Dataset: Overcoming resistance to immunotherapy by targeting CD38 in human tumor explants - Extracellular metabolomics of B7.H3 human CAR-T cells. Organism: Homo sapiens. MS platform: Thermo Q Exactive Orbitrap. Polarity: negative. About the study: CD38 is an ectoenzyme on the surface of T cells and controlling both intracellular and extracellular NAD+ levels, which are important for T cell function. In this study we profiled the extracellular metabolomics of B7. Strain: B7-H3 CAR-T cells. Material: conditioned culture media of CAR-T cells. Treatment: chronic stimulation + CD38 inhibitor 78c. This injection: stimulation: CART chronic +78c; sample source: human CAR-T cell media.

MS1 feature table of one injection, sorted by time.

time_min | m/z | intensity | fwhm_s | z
9.85 | 117.036 | 3.9e5 | 14 | -
9.85 | 172.061 | 3.8e5 | 15 | -
9.85 | 320.011 | 3.8e5 | 13 | -
9.85 | 181.062 | 3.4e5 | 20 | -
9.85 | 233.030 | 2.9e5 | 23 | -
9.85 | 244.046 | 2.9e5 | 21 | -
9.85 | 211.072 | 2.6e5 | 15 | -
9.87 | 315.068 | 1.1e6 | 10 | 1
9.87 | 359.044 | 6.4e5 | 13 | -
9.87 | 321.094 | 4.5e5 | 9 | -
9.87 | 232.082 | 4.3e5 | 10 | -
9.87 | 231.014 | 4.1e5 | 16 | -
9.87 | 397.988 | 3.5e5 | 10 | -
9.87 | 151.056 | 3.2e5 | 8 | -
9.89 | 297.022 | 2.8e6 | 11 | 1
9.89 | 290.051 | 1.7e6 | 10 | -
9.89 | 275.040 | 1.5e6 | 36 | 1
9.89 | 331.055 | 7.5e5 | 10 | -
9.89 | 228.051 | 6.0e5 | 11 | -
9.89 | 343.124 | 4.4e5 | 9 | -
9.89 | 321.141 | 3.3e5 | 7 | -
9.89 | 247.093 | 2.9e5 | 22 | -
9.89 | 327.997 | 2.8e5 | 9 | -
9.91 | 216.051 | 1.9e6 | 12 | 1
9.91 | 218.067 | 6.5e5 | 16 | -
9.91 | 229.035 | 4.1e5 | 29 | -
9.91 | 407.178 | 3.9e5 | 11 | -
9.91 | 152.035 | 3.1e5 | 45 | -
9.91 | 182.058 | 2.7e5 | 13 | -
9.93 | 186.040 | 2.2e6 | 10 | -
9.93 | 144.006 | 4.8e5 | 39 | -
9.93 | 202.072 | 3.0e5 | 13 | -
9.95 | 189.040 | 7.3e5 | 13 | -
9.95 | 274.056 | 3.9e5 | 29 | -
9.95 | 331.067 | 2.8e5 | 38 | -
9.97 | 301.065 | 2.4e6 | 6 | 1
9.97 | 265.056 | 6.4e5 | 25 | -
9.97 | 327.047 | 6.0e5 | 17 | -
9.97 | 323.047 | 4.7e5 | 5 | -
9.97 | 254.030 | 3.9e5 | 22 | -
9.97 | 271.057 | 3.8e5 | 10 | -
9.97 | 182.009 | 2.7e5 | 10 | -
9.97 | 225.051 | 2.7e5 | 17 | -
9.99 | 371.974 | 4.4e5 | 31 | -
9.99 | 267.072 | 4.3e5 | 10 | -
9.99 | 300.049 | 3.5e5 | 12 | -
9.99 | 450.948 | 2.9e5 | 29 | -
10.01 | 132.041 | 8.6e5 | 8 | -
10.01 | 433.079 | 3.5e5 | 16 | -
10.01 | 411.058 | 3.2e5 | 14 | -
10.03 | 202.035 | 2.2e6 | 12 | -
10.03 | 160.061 | 1.7e6 | 9 | -
10.03 | 270.988 | 5.7e5 | 12 | -
10.03 | 243.062 | 4.8e5 | 13 | -
10.03 | 89.035 | 3.8e5 | 7 | -
10.03 | 193.061 | 3.7e5 | 13 | -
10.03 | 232.046 | 3.7e5 | 30 | -
10.03 | 220.082 | 3.6e5 | 13 | -
10.03 | 257.125 | 3.5e5 | 14 | -
10.03 | 330.066 | 3.4e5 | 9 | -
10.05 | 114.019 | 2.3e6 | 12 | -
10.05 | 175.047 | 1.6e6 | 9 | -
10.05 | 391.032 | 9.8e5 | 10 | 1
10.05 | 133.027 | 6.2e5 | 10 | -
10.05 | 188.056 | 5.9e5 | 12 | -
10.05 | 172.010 | 5.8e5 | 12 | -
10.05 | 201.051 | 5.0e5 | 10 | -
10.05 | 309.031 | 4.7e5 | 8 | -
10.05 | 335.062 | 4.4e5 | 17 | -
10.05 | 303.023 | 4.4e5 | 8 | -
10.05 | 302.051 | 3.8e5 | 44 | -
10.05 | 442.069 | 3.7e5 | 7 | -
10.05 | 292.060 | 3.7e5 | 8 | -
10.05 | 346.039 | 3.2e5 | 9 | -
10.05 | 474.146 | 3.1e5 | 13 | -
10.05 | 236.077 | 2.9e5 | 15 | -
10.05 | 236.003 | 2.6e5 | 12 | -
10.05 | 309.019 | 2.6e5 | 7 | -
10.07 | 214.035 | 4.2e5 | 8 | -
10.07 | 169.986 | 4.0e5 | 10 | -
10.07 | 276.036 | 3.7e5 | 10 | -
10.07 | 377.053 | 2.8e5 | 28 | -
10.09 | 132.025 | 1.1e6 | 12 | -
10.09 | 224.023 | 7.0e5 | 9 | -
10.09 | 102.019 | 4.5e5 | 36 | -
10.09 | 117.036 | 3.0e5 | 12 | -
10.09 | 474.095 | 2.6e5 | 7 | -
10.10 | 336.074 | 3.9e5 | 10 | -
10.10 | 335.090 | 3.7e5 | 10 | -
10.10 | 459.007 | 2.9e5 | 25 | -
10.12 | 160.025 | 2.3e6 | 38 | -
10.12 | 319.076 | 2.2e6 | 9 | 1
10.12 | 171.006 | 2.1e6 | 9 | -
10.12 | 122.024 | 1.9e6 | 6 | -
10.12 | 363.073 | 1.3e6 | 18 | -
10.12 | 229.011 | 6.6e5 | 10 | -
10.12 | 212.020 | 4.9e5 | 14 | -
10.12 | 199.024 | 4.7e5 | 25 | -
10.12 | 259.057 | 4.4e5 | 13 | -
10.12 | 345.011 | 3.5e5 | 17 | -
10.12 | 164.048 | 3.1e5 | 10 | -
10.14 | 336.110 | 2.3e6 | 10 | -
10.14 | 395.064 | 8.0e5 | 22 | -
10.14 | 251.052 | 4.5e5 | 13 | -
10.14 | 306.063 | 3.5e5 | 13 | -
10.14 | 381.030 | 3.5e5 | 22 | -
10.14 | 264.072 | 2.9e5 | 23 | -
10.14 | 333.074 | 2.9e5 | 8 | -
10.14 | 291.035 | 2.8e5 | 28 | -
10.14 | 394.067 | 2.7e5 | 17 | -
10.14 | 341.058 | 2.7e5 | 7 | -
10.16 | 271.104 | 3.9e5 | 14 | -
10.16 | 285.095 | 3.3e5 | 12 | -
10.18 | 283.067 | 3.0e5 | 40 | -
10.20 | 122.025 | 2.8e6 | 8 | 1
10.20 | 308.098 | 1.2e6 | 10 | 1
10.20 | 127.999 | 7.7e5 | 44 | -
10.20 | 162.041 | 6.0e5 | 39 | -
10.20 | 103.999 | 4.4e5 | 28 | -
10.20 | 248.077 | 3.9e5 | 12 | -
10.20 | 164.050 | 3.3e5 | 13 | -
10.20 | 506.172 | 3.0e5 | 14 | -
10.20 | 289.020 | 2.6e5 | 14 | -
10.20 | 166.998 | 2.6e5 | 10 | -
10.22 | 346.007 | 1.2e6 | 17 | 1
10.22 | 256.046 | 1.1e6 | 12 | -
10.22 | 338.022 | 4.8e5 | 12 | -
10.22 | 243.014 | 4.4e5 | 13 | -
10.22 | 164.063 | 4.2e5 | 16 | -
10.24 | 112.040 | 7.6e5 | 62 | -
10.26 | 172.958 | 2.8e6 | 68 | -
10.26 | 351.102 | 2.1e6 | 12 | 1
10.26 | 279.083 | 6.2e5 | 10 | -
10.26 | 108.045 | 6.1e5 | 27 | -
10.26 | 364.985 | 5.0e5 | 13 | -
10.26 | 329.120 | 4.2e5 | 12 | -
10.26 | 117.036 | 3.0e5 | 33 | -
10.26 | 367.076 | 2.7e5 | 13 | -
10.26 | 227.019 | 2.7e5 | 12 | -
10.28 | 268.030 | 2.6e6 | 17 | -
10.28 | 186.038 | 2.2e6 | 15 | 1
10.28 | 104.035 | 2.0e6 | 6 | -
10.28 | 208.028 | 1.4e6 | 16 | -
10.28 | 322.044 | 1.2e6 | 16 | 1
10.28 | 253.032 | 9.2e5 | 10 | -
10.28 | 267.033 | 6.6e5 | 15 | -
10.28 | 301.067 | 5.4e5 | 13 | 1
10.28 | 193.035 | 3.8e5 | 10 | -
10.28 | 442.962 | 3.6e5 | 13 | -
10.28 | 204.036 | 3.3e5 | 13 | -
10.30 | 190.053 | 4.6e5 | 17 | -
10.30 | 355.052 | 3.3e5 | 24 | -
10.30 | 373.084 | 3.0e5 | 10 | -
10.30 | 533.135 | 2.7e5 | 20 | -
10.30 | 202.012 | 2.6e5 | 14 | -
10.32 | 73.029 | 2.1e6 | 29 | -
10.32 | 337.041 | 1.1e6 | 24 | 1
10.32 | 316.065 | 5.2e5 | 9 | -
10.32 | 291.083 | 4.4e5 | 23 | -
10.34 | 382.080 | 1.5e6 | 12 | 1
10.34 | 219.051 | 1.1e6 | 12 | -
10.34 | 378.065 | 6.8e5 | 12 | -
10.34 | 196.025 | 6.1e5 | 14 | -
10.34 | 381.083 | 3.8e5 | 10 | -
10.34 | 341.109 | 3.4e5 | 29 | -
10.34 | 191.010 | 3.3e5 | 13 | -
10.34 | 371.047 | 3.2e5 | 18 | -
10.34 | 396.076 | 3.1e5 | 8 | -
10.34 | 203.067 | 3.0e5 | 10 | -
10.35 | 390.981 | 1.4e6 | 29 | -
10.35 | 339.057 | 5.8e5 | 12 | -
10.35 | 389.985 | 4.1e5 | 24 | -
10.35 | 274.002 | 4.0e5 | 14 | -
10.35 | 318.094 | 2.6e5 | 14 | -
10.37 | 296.038 | 1.1e6 | 18 | -
10.39 | 130.022 | 2.1e6 | 9 | -
10.41 | 95.980 | 1.5e6 | 98 | -
10.41 | 218.030 | 1.4e6 | 37 | 1
10.41 | 154.947 | 8.4e5 | 68 | -
10.41 | 232.924 | 7.7e5 | 27 | -
10.41 | 365.053 | 6.3e5 | 21 | -
10.41 | 168.990 | 3.0e5 | 10 | -
10.41 | 261.131 | 2.7e5 | 24 | -
10.43 | 580.258 | 7.5e5 | 71 | -
10.43 | 347.042 | 7.2e5 | 15 | -
10.43 | 363.037 | 7.0e5 | 21 | -
10.43 | 361.017 | 6.1e5 | 8 | -
10.43 | 377.017 | 5.6e5 | 9 | -
10.43 | 441.050 | 5.0e5 | 14 | -
10.43 | 258.038 | 4.5e5 | 10 | -
10.43 | 486.024 | 4.3e5 | 13 | -
10.43 | 381.048 | 4.3e5 | 12 | -
10.43 | 468.958 | 4.2e5 | 16 | -
10.43 | 147.025 | 2.9e5 | 18 | -
10.43 | 362.041 | 2.8e5 | 17 | -
10.45 | 294.993 | 2.1e6 | 17 | -
10.45 | 213.001 | 4.5e5 | 14 | -
10.45 | 250.986 | 3.7e5 | 17 | -
10.45 | 251.017 | 2.8e5 | 12 | -
10.47 | 152.980 | 1.4e6 | 16 | -
